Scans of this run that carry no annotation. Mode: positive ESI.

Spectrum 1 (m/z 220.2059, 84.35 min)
74.0870:11 78.0029:8 81.0965:16 85.9244:4 121.9900:20 123.0443:18 133.1479:6 138.8443:6 146.1114:19 150.0505:18 161.0360:45 165.1528:15 176.1778:37 178.2258:97 203.2372:100 203.9768:10 218.2086:5

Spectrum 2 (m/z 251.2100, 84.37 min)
124.0894:13 139.1818:10 154.1829:100 154.9731:4 179.2302:20 180.1798:10 191.1905:13 193.2355:9 194.2116:25 195.1085:5 205.2315:5 233.2213:37 234.2802:19

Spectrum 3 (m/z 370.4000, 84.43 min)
126.1273:5 133.1696:14 162.1882:5 195.1508:8 204.1530:12 226.9431:18 236.2285:14 238.2815:6 245.0940:6 254.2494:9 268.3143:8 282.2707:15 283.2702:10 285.0625:25 286.1466:14 288.1251:7 289.2068:6 294.2963:5 295.1328:7 299.2820:9 300.3665:8 307.3696:9 310.2839:34 311.2048:23 312.2820:23 313.2142:11 324.3953:5 325.3273:7 326.3378:7 327.3226:17 329.2185:27 334.7767:18 342.3840:5 353.2866:100 354.3520:11 362.4063:9

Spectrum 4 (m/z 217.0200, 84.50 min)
84.0808:5 125.0946:5 126.1697:4 143.1039:17 147.0842:15 157.2012:99 158.0856:62 159.1510:9 173.1143:67 174.1367:17 175.0367:12 176.1516:54 199.1820:100 205.1827:4

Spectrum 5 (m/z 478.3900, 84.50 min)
102.1277:8 167.9925:4 304.9043:14 322.9143:31 360.8380:26 418.8539:6 419.8523:100 478.3847:5

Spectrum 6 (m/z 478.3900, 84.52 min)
284.2921:14 307.3534:9 336.1416:7 337.1362:18 360.2287:12 361.2723:23 362.2721:10 371.3909:11 380.4308:8 389.4458:12 390.3707:13 393.3576:34 394.2810:11 395.3709:8 396.4555:10 399.6540:10 404.3823:8 406.6884:7 408.3900:10 415.7159:10 417.3534:12 418.3853:35 419.4607:45 420.3616:40 421.9261:10 422.8489:10 436.4207:11 437.3416:10 442.4090:19 443.4872:19 451.4532:7 459.7964:46 460.5591:100 461.5302:86 462.3416:22 469.6955:8

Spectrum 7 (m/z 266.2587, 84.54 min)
138.1796:4 155.1989:8 167.2006:100 168.1405:17 169.1961:13 195.2362:17 206.1117:14 224.2522:11 248.3139:47 249.2886:19

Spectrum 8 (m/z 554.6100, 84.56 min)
296.3311:19 297.3345:28 298.3376:4 300.3264:2 301.3295:3 535.6003:14 536.6044:5 554.6146:100

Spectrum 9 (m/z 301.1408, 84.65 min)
135.1602:6 171.1446:39 177.1913:8 179.1435:10 182.1601:6 184.1123:13 185.2205:19 191.0038:11 199.1639:5 204.1961:9 228.9370:6 233.1668:14 240.2822:49 242.3033:16 243.2783:11 255.2966:10 264.3048:7 266.1534:7 268.2929:5 283.2541:100 284.2306:21

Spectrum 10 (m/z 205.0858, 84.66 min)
121.0196:4 135.9913:5 145.1216:11 147.1259:6 149.1626:51 149.8400:9 163.0639:100 164.1302:17 202.0707:4

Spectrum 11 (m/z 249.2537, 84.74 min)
132.1272:100

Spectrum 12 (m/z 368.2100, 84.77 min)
103.1133:5 109.0753:7 125.9852:9 174.1524:8 187.1219:5 194.1745:5 200.2543:7 209.0168:10 226.2889:6 235.2285:5 237.2606:7 254.7713:7 267.3344:13 268.8861:8 279.2493:7 284.1065:8 287.0927:15 288.2480:13 295.2085:5 306.3179:8 308.3770:34 309.3410:10 324.3765:6 326.3416:20 327.2808:6 341.2639:4 350.4076:100 351.3931:64

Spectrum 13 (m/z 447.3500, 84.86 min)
99.1250:29 141.1698:87 149.1381:6 289.2792:100 307.2874:37 362.0655:8 387.3974:13 388.4723:5 389.2991:16 390.2131:5 430.4585:13 431.2361:60

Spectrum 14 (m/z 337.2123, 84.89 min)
155.1282:5 163.2037:5 179.0847:8 180.1314:4 191.2196:7 238.2799:8 249.2269:8 252.2242:5 253.1505:9 263.2625:5 265.3178:5 278.3077:6 279.2835:12 295.2298:11 301.3110:10 309.2073:4 319.3122:100 320.3448:20

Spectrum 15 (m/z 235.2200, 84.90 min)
118.1596:100 136.1561:5 138.1792:25 175.1618:6 193.1422:16 217.2176:12

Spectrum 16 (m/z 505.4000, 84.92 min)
281.9917:5 283.1275:8 317.2722:4 387.2427:5 388.1667:5 389.3443:5 404.3416:6 407.3643:5 417.4357:4 420.0642:8 421.2639:9 427.5022:5 433.4252:4 443.4452:6 445.2605:31 446.2321:15 447.4030:24 448.2626:5 449.3143:8 455.6723:4 459.5614:5 461.5264:8 462.3760:7 463.4194:6 464.3019:5 469.7508:8 470.5278:5 477.7600:5 487.4809:100 488.4251:16 496.3242:6 497.4840:10

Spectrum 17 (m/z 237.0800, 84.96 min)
116.9679:36 195.0360:100 237.0829:12

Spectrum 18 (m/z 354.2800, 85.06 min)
103.1176:100 118.1496:32 175.1753:61 336.4160:13 337.3570:36

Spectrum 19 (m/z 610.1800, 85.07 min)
281.0951:6 355.1667:100 371.2029:6 577.3815:7 591.8702:56 592.8976:23

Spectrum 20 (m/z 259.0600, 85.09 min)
138.9922:5 144.0545:5 147.1796:5 162.2025:100 185.9765:8 196.2166:6 201.2357:19 215.2212:10 217.1282:27 218.1104:6 224.1494:6 257.3033:7

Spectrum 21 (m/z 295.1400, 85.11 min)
180.2288:23 183.1711:8 223.2662:5 238.2726:100 239.1614:6 251.2357:4 253.2690:7 259.2701:5 278.3212:36

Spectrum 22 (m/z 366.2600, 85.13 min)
151.1629:12 159.1459:12 196.2236:17 206.0481:8 212.2690:9 221.2375:18 225.2773:22 238.2590:8 239.2710:11 248.0242:23 250.2204:9 261.2013:15 265.2549:10 266.7479:8 279.2587:11 280.2970:9 281.2550:24 282.3340:10 284.3358:17 286.3362:11 292.3499:29 298.3131:13 306.3807:100 307.2692:32 309.1485:35 311.1871:11 321.3578:15 322.3119:25 323.3870:22 324.3259:47 331.2406:33 337.3875:15 347.7759:17

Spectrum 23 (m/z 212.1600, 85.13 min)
96.9035:17 98.0882:5 111.9864:8 138.1787:11 140.1776:69 152.1512:49 155.1977:100 156.1715:9 168.2195:5 169.1412:8 170.1488:25 176.2280:10

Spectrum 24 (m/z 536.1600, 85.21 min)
149.0447:51 167.0553:19 221.0839:10 223.0631:8 225.0428:5 239.0946:6 281.0510:51 299.0615:100 302.9083:5 320.9191:12 322.9146:7 341.0173:7 344.9759:23 358.8436:9 359.0277:14 392.8489:5 415.0363:34 417.8568:40 451.8617:5 476.7594:5 476.8696:26

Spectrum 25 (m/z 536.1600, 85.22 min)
281.1835:21 418.0248:5 435.9838:4 476.0387:9 477.0787:9 503.2428:34 517.7207:6 519.2356:100

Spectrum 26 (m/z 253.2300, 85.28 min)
138.1535:49 139.1800:17 141.1702:18 155.1641:5 156.1858:13 178.2039:17 195.2022:7 211.0130:26 217.2678:5 235.2829:100 236.2766:59

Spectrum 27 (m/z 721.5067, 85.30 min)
184.0732:100 185.0763:6 469.1956:5 595.3445:5

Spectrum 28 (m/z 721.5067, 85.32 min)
184.0886:77 356.3609:12 469.3976:12 514.4739:12 518.3177:13 531.3950:10 537.5180:16 547.7207:14 573.6383:11 574.8254:10 580.7874:18 582.0728:11 595.5123:93 596.4489:18 597.7291:37 604.4440:12 606.7308:17 623.7671:16 631.8369:22 632.8154:14 634.9551:14 636.2925:47 637.1552:42 649.8287:10 658.0032:12 660.8656:30 661.7181:24 662.8359:29 663.7976:39 675.4355:11 677.1107:10 677.8832:12 689.7285:10 703.0226:100 703.7810:94 704.7805:55

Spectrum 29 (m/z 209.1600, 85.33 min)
149.1478:80 167.0504:42 190.0764:6 191.2363:100

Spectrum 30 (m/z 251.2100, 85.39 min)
98.1277:6 117.1087:5 139.1775:8 154.1758:100 154.9906:6 179.2243:20 194.2419:26 233.2804:31

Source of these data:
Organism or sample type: Homo sapiens
MS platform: LTQ Orbitrap Velos
Material: primary human airway epithelial cells
Time: 24 h
Treatment: mock infection
Method: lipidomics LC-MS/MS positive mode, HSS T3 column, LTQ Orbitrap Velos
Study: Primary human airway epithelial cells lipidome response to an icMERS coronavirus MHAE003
